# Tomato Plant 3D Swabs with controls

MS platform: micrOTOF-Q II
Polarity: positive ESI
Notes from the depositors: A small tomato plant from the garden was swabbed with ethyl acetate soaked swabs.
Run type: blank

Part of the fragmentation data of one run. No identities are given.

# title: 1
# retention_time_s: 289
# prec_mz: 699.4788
|m/e|Height|
|---|---|
|150.130|8|
|251.095|8|
|255.128|7|
|274.133|10|
|277.090|7|
|334.174|17|
|337.105|20|
|401.275|10|
|449.308|10|
|483.336|6|
|504.338|10|
|520.240|8|
|543.368|7|
|566.437|6|
|567.352|20|
|635.366|10|
|638.411|7|
|641.438|19|
|643.429|14|
|696.077|9|
|696.471|23|
|696.741|7|
|696.914|10|
|697.448|17|
|699.476|999|
END

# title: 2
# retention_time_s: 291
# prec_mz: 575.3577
|m/e|Height|
|---|---|
|181.043|13|
|205.083|47|
|206.099|16|
|247.104|17|
|248.091|17|
|251.094|117|
|252.090|38|
|269.104|34|
|270.118|15|
|271.238|15|
|291.084|38|
|292.083|35|
|349.170|35|
|350.161|25|
|351.108|73|
|365.323|19|
|385.203|16|
|399.257|16|
|402.231|17|
|403.208|119|
|404.224|24|
|460.265|38|
|461.292|72|
|462.288|42|
|463.234|221|
|464.237|75|
|465.254|26|
|489.316|14|
|515.335|123|
|516.339|28|
|517.355|35|
|537.303|15|
|571.856|14|
|572.383|77|
|573.429|695|
|575.356|999|
END

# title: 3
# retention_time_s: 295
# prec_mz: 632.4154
|m/e|Height|
|---|---|
|159.084|26|
|205.089|52|
|216.134|36|
|217.130|32|
|233.094|35|
|244.133|47|
|251.096|144|
|262.144|57|
|266.146|77|
|272.130|27|
|280.154|29|
|290.141|45|
|293.177|82|
|306.129|27|
|308.148|155|
|309.153|36|
|325.167|39|
|404.205|40|
|458.240|29|
|460.264|206|
|461.269|38|
|463.217|32|
|516.324|58|
|518.277|64|
|520.292|129|
|521.289|36|
|570.368|36|
|571.402|38|
|572.391|390|
|573.392|131|
|574.393|49|
|575.355|86|
|576.362|37|
|629.435|51|
|630.401|149|
|632.412|999|
END

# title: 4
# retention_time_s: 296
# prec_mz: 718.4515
|m/e|Height|
|---|---|
|150.126|96|
|242.157|183|
|252.143|113|
|259.088|95|
|260.159|133|
|262.180|87|
|270.154|156|
|277.124|82|
|286.148|78|
|288.162|256|
|289.165|110|
|295.125|107|
|316.159|308|
|332.160|139|
|334.167|390|
|335.164|122|
|352.179|139|
|391.234|81|
|430.215|84|
|447.285|76|
|477.336|95|
|486.278|287|
|505.329|157|
|537.387|95|
|546.304|122|
|598.397|305|
|599.403|95|
|621.422|93|
|655.442|99|
|656.419|305|
|658.427|442|
|659.427|332|
|715.464|166|
|716.026|78|
|716.438|340|
|718.450|999|
END

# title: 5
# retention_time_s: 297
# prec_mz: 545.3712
|m/e|Height|
|---|---|
|133.061|23|
|158.053|20|
|161.057|25|
|167.066|24|
|179.066|33|
|183.072|19|
|207.066|32|
|225.084|32|
|248.087|20|
|278.150|16|
|281.139|21|
|331.238|35|
|358.166|16|
|359.199|20|
|360.179|46|
|361.163|13|
|376.175|44|
|377.192|23|
|378.182|27|
|388.244|19|
|391.215|14|
|432.235|196|
|433.243|49|
|434.247|513|
|435.257|91|
|436.253|33|
|437.210|62|
|438.211|15|
|485.398|13|
|488.307|22|
|489.316|145|
|490.316|66|
|491.321|61|
|527.633|23|
|543.420|999|
|545.366|160|
END

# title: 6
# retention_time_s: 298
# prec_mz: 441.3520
|m/e|Height|
|---|---|
|125.058|83|
|153.052|142|
|171.063|119|
|181.052|449|
|182.058|148|
|199.058|101|
|398.281|49|
|399.256|133|
|438.325|75|
|439.335|184|
|441.352|999|
END

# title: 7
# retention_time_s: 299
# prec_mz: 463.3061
|m/e|Height|
|---|---|
|351.177|148|
|352.182|25|
|353.192|9|
|407.241|15|
|460.320|9|
|461.326|7|
|463.300|999|
END

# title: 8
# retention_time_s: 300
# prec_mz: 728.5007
|m/e|Height|
|---|---|
|282.152|8|
|300.155|15|
|318.163|20|
|328.149|14|
|346.164|62|
|347.168|14|
|364.169|31|
|365.169|14|
|374.232|8|
|402.227|13|
|417.333|11|
|459.324|7|
|475.218|8|
|476.292|9|
|498.278|9|
|505.361|9|
|558.300|15|
|559.303|9|
|584.708|7|
|595.065|7|
|610.404|12|
|614.361|23|
|618.311|9|
|619.325|11|
|619.507|9|
|649.477|19|
|670.425|119|
|671.433|40|
|672.430|12|
|684.291|7|
|685.427|7|
|686.432|10|
|714.861|7|
|725.455|21|
|725.954|7|
|728.492|999|
END

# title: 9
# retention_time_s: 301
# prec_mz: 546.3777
|m/e|Height|
|---|---|
|150.125|27|
|183.061|51|
|207.060|17|
|225.077|21|
|227.123|20|
|265.064|18|
|277.144|22|
|322.128|22|
|325.075|39|
|355.217|18|
|376.182|66|
|377.189|97|
|378.188|36|
|381.150|17|
|432.224|106|
|433.241|32|
|434.254|109|
|435.251|70|
|437.209|113|
|438.207|20|
|486.356|35|
|489.315|142|
|490.326|25|
|491.333|19|
|543.406|135|
|544.357|309|
|546.370|999|
END

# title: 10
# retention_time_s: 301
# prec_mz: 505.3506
|m/e|Height|
|---|---|
|263.089|15|
|279.088|21|
|281.099|13|
|347.217|36|
|391.203|67|
|392.208|37|
|393.228|112|
|394.224|45|
|447.383|12|
|461.324|25|
|462.294|11|
|485.302|12|
|501.361|27|
|502.364|13|
|503.330|368|
|505.346|999|
END

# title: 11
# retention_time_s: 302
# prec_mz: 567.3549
|m/e|Height|
|---|---|
|150.126|280|
|153.092|128|
|181.054|121|
|191.059|51|
|193.051|64|
|199.095|117|
|200.128|83|
|210.091|47|
|226.948|102|
|253.081|51|
|263.142|49|
|277.180|178|
|279.191|172|
|281.120|79|
|298.166|47|
|307.188|72|
|313.154|59|
|327.159|72|
|329.182|106|
|363.265|102|
|370.247|55|
|393.222|74|
|438.287|96|
|453.235|159|
|481.719|91|
|482.385|53|
|504.324|123|
|505.343|266|
|506.349|60|
|525.352|55|
|563.358|119|
|563.751|76|
|564.367|402|
|565.368|368|
|567.352|999|
END

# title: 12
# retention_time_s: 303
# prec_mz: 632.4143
|m/e|Height|
|---|---|
|171.060|115|
|191.108|108|
|194.126|217|
|205.121|86|
|245.139|107|
|248.131|483|
|249.133|174|
|251.126|115|
|266.141|462|
|267.137|229|
|284.154|150|
|293.172|885|
|294.180|186|
|308.149|206|
|309.147|101|
|335.222|113|
|355.209|163|
|373.215|84|
|379.219|96|
|391.272|88|
|418.285|84|
|459.240|125|
|460.255|194|
|477.318|366|
|478.320|151|
|491.331|200|
|520.282|115|
|569.397|132|
|570.385|174|
|571.379|124|
|572.388|215|
|573.385|86|
|575.349|146|
|629.427|100|
|630.398|273|
|632.415|999|
END

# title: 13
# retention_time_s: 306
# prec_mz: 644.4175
|m/e|Height|
|---|---|
|232.132|37|
|234.151|66|
|256.134|41|
|260.128|33|
|262.144|50|
|274.147|41|
|278.140|87|
|280.158|93|
|300.124|33|
|302.140|39|
|317.174|27|
|320.152|115|
|360.145|34|
|362.158|30|
|389.195|26|
|391.215|26|
|414.260|47|
|416.204|24|
|420.156|44|
|472.264|163|
|473.271|76|
|474.281|116|
|475.288|27|
|477.319|123|
|478.316|46|
|528.321|47|
|532.285|111|
|533.303|50|
|534.302|102|
|584.393|297|
|585.391|69|
|586.405|233|
|587.404|57|
|641.447|36|
|642.423|707|
|644.413|999|
END

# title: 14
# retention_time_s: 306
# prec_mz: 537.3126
|m/e|Height|
|---|---|
|122.092|21|
|133.066|28|
|150.126|42|
|177.088|22|
|181.126|51|
|204.143|57|
|236.132|135|
|477.298|36|
|478.333|42|
|497.274|41|
|533.398|26|
|534.376|35|
|535.371|71|
|537.309|999|
END

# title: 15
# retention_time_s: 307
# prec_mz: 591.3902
|m/e|Height|
|---|---|
|335.182|5|
|349.125|17|
|367.140|39|
|405.189|6|
|461.250|45|
|462.251|18|
|478.274|5|
|479.261|229|
|480.261|46|
|481.266|11|
|517.312|12|
|518.303|5|
|589.411|9|
|591.384|999|
END

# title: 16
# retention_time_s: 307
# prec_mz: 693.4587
|m/e|Height|
|---|---|
|150.129|127|
|151.133|46|
|189.113|40|
|209.083|36|
|211.101|40|
|311.108|27|
|329.245|30|
|341.304|23|
|407.205|23|
|415.243|59|
|417.226|48|
|432.294|31|
|435.236|47|
|437.209|139|
|438.211|40|
|454.191|23|
|483.367|48|
|484.376|35|
|505.343|170|
|506.357|137|
|518.236|33|
|519.364|34|
|521.321|25|
|535.357|23|
|549.384|32|
|579.331|28|
|584.308|42|
|606.386|24|
|617.405|29|
|629.408|30|
|631.399|39|
|663.053|36|
|689.442|50|
|690.442|120|
|691.447|306|
|693.454|999|
END

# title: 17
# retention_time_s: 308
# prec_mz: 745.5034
|m/e|Height|
|---|---|
|209.118|136|
|212.121|195|
|249.160|167|
|277.160|145|
|278.169|167|
|280.148|143|
|295.166|119|
|309.174|217|
|323.166|129|
|337.182|160|
|366.210|129|
|379.227|112|
|390.242|119|
|402.226|134|
|417.227|157|
|444.274|131|
|447.304|114|
|465.296|119|
|477.315|124|
|491.337|165|
|505.340|138|
|513.340|153|
|521.302|200|
|551.363|296|
|573.350|150|
|574.348|119|
|603.465|136|
|626.470|122|
|633.423|384|
|634.426|174|
|663.486|324|
|664.494|184|
|679.461|143|
|685.475|999|
|686.474|565|
|743.506|236|
END

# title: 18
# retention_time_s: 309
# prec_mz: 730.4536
|m/e|Height|
|---|---|
|242.156|115|
|260.153|117|
|261.159|101|
|276.121|102|
|288.172|331|
|300.160|140|
|306.168|257|
|315.210|139|
|316.202|113|
|319.191|90|
|328.158|113|
|343.200|139|
|346.169|95|
|361.216|442|
|362.217|97|
|366.191|127|
|388.245|999|
|389.245|249|
|391.222|112|
|440.270|156|
|477.317|120|
|478.313|108|
|500.300|338|
|556.345|184|
|560.310|204|
|561.323|184|
|612.418|464|
|613.419|115|
|667.468|164|
|670.423|184|
|671.457|227|
|672.443|670|
|673.442|264|
|727.489|438|
|728.492|390|
|730.455|353|
END

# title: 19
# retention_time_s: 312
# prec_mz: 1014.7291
|m/e|Height|
|---|---|
|190.158|19|
|236.175|42|
|252.175|14|
|254.193|23|
|276.182|24|
|305.240|27|
|336.217|22|
|337.210|12|
|365.268|14|
|388.325|71|
|389.327|17|
|391.368|32|
|392.365|22|
|448.357|159|
|449.363|27|
|450.365|12|
|451.321|22|
|474.451|28|
|477.421|69|
|478.420|32|
|479.421|16|
|480.449|17|
|500.474|117|
|501.483|53|
|503.441|22|
|555.518|21|
|556.530|25|
|558.491|100|
|559.499|28|
|560.507|999|
|561.510|391|
|562.519|72|
|563.473|100|
|564.482|29|
|565.491|17|
|956.788|15|
END

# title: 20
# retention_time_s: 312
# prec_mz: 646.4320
|m/e|Height|
|---|---|
|189.165|65|
|216.188|62|
|260.187|248|
|262.197|191|
|278.198|210|
|280.216|194|
|302.198|90|
|317.244|62|
|322.229|67|
|360.216|169|
|389.274|98|
|403.340|63|
|412.327|204|
|414.348|76|
|472.364|254|
|473.368|80|
|474.383|314|
|475.365|71|
|477.416|113|
|478.423|110|
|479.449|63|
|524.480|152|
|525.487|86|
|527.501|85|
|532.390|220|
|533.429|105|
|534.416|113|
|535.418|104|
|538.444|122|
|584.513|533|
|585.520|235|
|586.526|550|
|587.535|175|
|589.495|78|
|643.584|63|
|644.551|999|
END

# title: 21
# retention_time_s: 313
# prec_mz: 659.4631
|m/e|Height|
|---|---|
|150.160|89|
|223.193|181|
|228.188|98|
|246.203|345|
|256.188|147|
|269.206|362|
|274.202|520|
|275.207|115|
|292.216|752|
|293.219|99|
|310.232|178|
|311.232|99|
|314.204|116|
|317.236|70|
|335.335|117|
|353.280|306|
|354.285|78|
|374.236|259|
|381.351|131|
|403.294|71|
|417.355|83|
|426.350|437|
|427.350|138|
|443.413|200|
|465.425|479|
|466.432|82|
|486.381|806|
|487.403|282|
|538.494|297|
|546.415|455|
|547.426|171|
|577.569|278|
|578.583|70|
|598.529|999|
|599.552|961|
|600.557|409|
END

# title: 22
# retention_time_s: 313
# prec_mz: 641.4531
|m/e|Height|
|---|---|
|247.195|59|
|267.141|65|
|271.241|73|
|278.201|119|
|282.185|68|
|289.252|66|
|290.248|90|
|293.235|382|
|317.258|88|
|336.128|68|
|346.233|70|
|365.274|68|
|382.357|61|
|389.267|107|
|397.350|88|
|412.332|63|
|413.350|116|
|417.396|85|
|418.386|78|
|432.320|99|
|468.359|80|
|469.394|114|
|472.356|95|
|477.416|999|
|478.416|285|
|524.479|107|
|529.432|217|
|530.447|61|
|533.425|71|
|534.419|65|
|561.502|76|
|581.541|110|
|582.547|109|
|584.507|255|
|585.531|59|
|639.583|127|
END

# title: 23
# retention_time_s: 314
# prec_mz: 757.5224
|m/e|Height|
|---|---|
|302.201|88|
|356.412|111|
|365.211|999|
|365.444|125|
|366.213|244|
|391.357|114|
|393.382|216|
|413.354|619|
|414.364|219|
|417.341|77|
|473.417|125|
|477.404|105|
|490.431|79|
|495.402|94|
|629.547|125|
|637.625|82|
|646.515|105|
|675.612|114|
|697.622|335|
|698.624|88|
|699.598|71|
|753.638|128|
|754.697|281|
|755.661|332|
END

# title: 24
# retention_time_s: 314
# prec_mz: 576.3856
|m/e|Height|
|---|---|
|193.126|40|
|202.165|21|
|211.145|25|
|212.150|21|
|246.204|15|
|248.181|45|
|249.180|33|
|250.191|15|
|266.189|47|
|267.200|44|
|268.197|13|
|292.219|19|
|317.241|44|
|318.235|23|
|348.216|42|
|353.697|14|
|393.382|16|
|400.328|62|
|401.333|46|
|402.333|31|
|405.311|21|
|457.430|26|
|460.361|44|
|461.368|96|
|462.368|22|
|465.350|25|
|466.341|16|
|512.471|76|
|513.475|177|
|514.481|32|
|517.454|70|
|518.463|20|
|546.524|13|
|572.509|349|
|573.514|999|
|574.516|373|
END

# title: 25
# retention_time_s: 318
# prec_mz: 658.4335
|m/e|Height|
|---|---|
|150.159|107|
|201.178|96|
|202.201|96|
|228.184|169|
|246.201|472|
|247.189|287|
|256.184|132|
|274.201|787|
|275.211|96|
|292.215|978|
|293.221|176|
|306.273|94|
|310.234|287|
|311.238|98|
|314.200|144|
|319.255|221|
|334.214|87|
|335.295|110|
|357.330|128|
|368.286|89|
|374.230|538|
|426.356|280|
|427.345|112|
|465.424|126|
|486.383|575|
|487.396|233|
|488.419|109|
|538.501|265|
|539.503|137|
|546.418|581|
|547.428|228|
|577.582|118|
|598.530|999|
|599.541|607|
|600.561|89|
|655.594|125|
END

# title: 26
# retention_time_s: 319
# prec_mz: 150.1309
|m/e|Height|
|---|---|
|120.106|32|
|121.109|17|
|134.124|165|
|135.133|999|
|136.137|113|
END

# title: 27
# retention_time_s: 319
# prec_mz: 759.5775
|m/e|Height|
|---|---|
|137.125|90|
|195.183|138|
|212.173|141|
|255.214|156|
|287.153|95|
|293.233|129|
|305.169|182|
|316.228|164|
|317.215|102|
|323.186|135|
|338.414|92|
|360.225|87|
|361.284|173|
|362.240|116|
|391.361|999|
|392.370|298|
|393.369|147|
|476.325|89|
|531.391|144|
|532.403|203|
|585.468|152|
|588.477|291|
|589.504|110|
|643.554|153|
|644.552|128|
|647.523|141|
|648.494|161|
|675.635|120|
|697.621|364|
|698.639|270|
|699.639|138|
|700.624|569|
|701.618|224|
|703.589|129|
|756.789|98|
|757.662|701|
END

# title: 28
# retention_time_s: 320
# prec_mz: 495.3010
|m/e|Height|
|---|---|
|360.398|78|
|379.289|228|
|380.290|198|
|381.310|74|
|382.309|70|
|399.322|74|
|443.381|76|
|453.404|61|
|466.513|52|
|480.547|61|
|491.436|454|
|492.443|999|
|493.446|526|
END

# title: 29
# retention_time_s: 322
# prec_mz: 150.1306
|m/e|Height|
|---|---|
|120.106|48|
|121.109|11|
|134.125|205|
|135.133|999|
|136.137|89|
END

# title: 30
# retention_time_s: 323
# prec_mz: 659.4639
|m/e|Height|
|---|---|
|150.159|46|
|223.194|216|
|224.193|37|
|251.193|42|
|269.209|231|
|270.213|70|
|306.272|48|
|307.269|46|
|331.268|53|
|333.217|108|
|334.205|97|
|353.280|282|
|354.288|93|
|357.328|94|
|360.324|46|
|375.266|94|
|381.354|195|
|382.362|57|
|386.313|64|
|417.360|108|
|418.355|58|
|443.416|227|
|444.418|39|
|446.347|41|
|465.429|287|
|466.434|86|
|487.413|243|
|488.414|65|
|493.498|44|
|547.446|169|
|577.576|264|
|578.578|116|
|599.562|999|
|600.567|343|
|601.572|124|
|656.581|39|
END

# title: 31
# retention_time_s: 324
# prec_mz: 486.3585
|m/e|Height|
|---|---|
|233.161|206|
|262.154|192|
|263.141|92|
|319.211|435|
|374.310|999|
|375.293|802|
|376.295|218|
|377.272|83|
|431.370|232|
|441.410|83|
|445.417|261|
|483.462|372|
|484.475|189|
END

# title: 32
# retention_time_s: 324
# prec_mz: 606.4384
|m/e|Height|
|---|---|
|131.116|39|
|150.156|58|
|157.134|24|
|164.180|26|
|173.137|30|
|178.156|33|
|188.121|23|
|195.126|23|
|217.177|49|
|235.187|23|
|236.188|36|
|258.203|58|
|262.203|50|
|263.182|39|
|276.219|593|
|277.220|87|
|280.217|46|
|294.247|38|
|304.218|263|
|305.221|55|
|322.233|999|
|323.235|280|
|336.242|33|
|382.259|50|
|388.370|43|
|434.377|430|
|435.380|82|
|436.382|27|
|494.409|69|
|546.527|121|
|547.530|33|
|565.465|54|
|601.601|39|
|602.597|69|
|603.586|109|
|604.554|46|
END

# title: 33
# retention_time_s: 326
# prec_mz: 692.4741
|m/e|Height|
|---|---|
|210.189|102|
|223.137|104|
|238.201|122|
|251.146|159|
|256.210|117|
|285.227|109|
|290.193|106|
|312.214|135|
|325.233|313|
|361.305|109|
|386.291|150|
|402.350|137|
|407.245|104|
|424.356|104|
|435.342|117|
|450.379|176|
|451.382|169|
|452.424|115|
|479.367|143|
|480.444|150|
|498.441|282|
|499.450|139|
|503.474|156|
|505.463|154|
|519.398|258|
|520.427|461|
|521.414|165|
|580.469|326|
|581.478|109|
|610.596|484|
|611.594|224|
|631.544|461|
|632.581|949|
|633.580|410|
|689.638|582|
|690.626|999|
END

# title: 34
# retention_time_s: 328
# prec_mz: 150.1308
|m/e|Height|
|---|---|
|118.095|11|
|120.106|33|
|134.124|151|
|135.134|999|
|136.137|88|
|148.144|12|
END

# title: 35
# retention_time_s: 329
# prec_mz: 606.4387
|m/e|Height|
|---|---|
|150.162|42|
|172.149|23|
|189.170|59|
|192.110|25|
|217.165|46|
|234.204|26|
|259.194|29|
|260.218|32|
|263.187|50|
|276.221|329|
|277.221|57|
|280.220|64|
|281.202|27|
|297.267|49|
|304.222|175|
|305.225|26|
|321.198|25|
|322.232|999|
|323.238|148|
|336.245|23|
|388.364|71|
|417.357|26|
|419.287|23|
|421.338|32|
|433.343|47|
|434.380|238|
|435.385|57|
|451.366|42|
|493.376|52|
|494.414|39|
|503.436|23|
|546.521|39|
|547.518|49|
|549.482|24|
|603.564|35|
|604.554|65|
END

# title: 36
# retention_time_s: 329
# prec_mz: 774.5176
|m/e|Height|
|---|---|
|242.205|148|
|249.163|87|
|260.220|142|
|261.211|82|
|270.206|230|
|277.165|156|
|288.220|285|
|295.177|77|
|305.231|83|
|306.235|211|
|316.219|216|
|332.217|105|
|334.235|482|
|335.235|119|
|352.248|142|
|430.309|224|
|431.320|72|
|486.381|133|
|490.342|82|
|542.454|392|
|543.454|157|
|600.475|76|
|602.487|421|
|603.489|141|
|654.600|349|
|655.604|178|
|658.559|87|
|662.521|121|
|663.526|74|
|712.617|125|
|713.622|101|
|714.635|999|
|715.640|554|
|716.642|99|
|717.606|76|
|772.656|287|
END

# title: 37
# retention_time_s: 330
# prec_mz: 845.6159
|m/e|Height|
|---|---|
|189.131|87|
|205.131|75|
|207.146|117|
|233.128|131|
|235.151|102|
|251.144|113|
|261.133|199|
|279.145|999|
|280.146|174|
|297.158|275|
|305.238|71|
|317.242|94|
|425.448|198|
|431.303|68|
|449.308|328|
|450.310|85|
|509.335|123|
|561.456|944|
|562.458|298|
|563.455|81|
|618.524|121|
|621.491|278|
|673.604|879|
|674.609|574|
|675.617|67|
|730.674|137|
|731.675|70|
|733.636|721|
|734.645|285|
|735.642|100|
|785.754|903|
|786.754|483|
|787.756|144|
|815.730|78|
|842.819|481|
|843.826|330|
END

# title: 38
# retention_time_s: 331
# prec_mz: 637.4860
|m/e|Height|
|---|---|
|150.164|75|
|212.166|32|
|279.208|38|
|307.251|39|
|313.245|999|
|314.252|116|
|347.360|64|
|348.362|67|
|396.349|71|
|397.353|882|
|398.354|279|
|399.357|64|
|401.287|75|
|537.415|34|
|619.569|33|
|634.561|54|
|635.571|113|
END

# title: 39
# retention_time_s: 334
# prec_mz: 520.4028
|m/e|Height|
|---|---|
|149.050|58|
|163.061|16|
|181.065|13|
|190.067|43|
|191.050|142|
|192.053|40|
|205.056|14|
|206.995|21|
|207.994|13|
|208.071|60|
|209.051|25|
|210.054|18|
|219.025|20|
|232.059|79|
|233.070|28|
|235.090|19|
|236.065|14|
|237.040|16|
|250.067|999|
|251.071|142|
|252.078|20|
|254.067|21|
|260.049|18|
|278.050|365|
|279.052|39|
|296.057|220|
|297.059|37|
|313.081|17|
|362.151|25|
|408.142|185|
|409.145|74|
|410.144|13|
|459.208|14|
|461.230|28|
|517.203|15|
|518.193|31|
END

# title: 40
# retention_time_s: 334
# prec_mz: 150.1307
|m/e|Height|
|---|---|
|120.042|14|
|134.053|151|
|135.062|999|
|136.065|125|
END
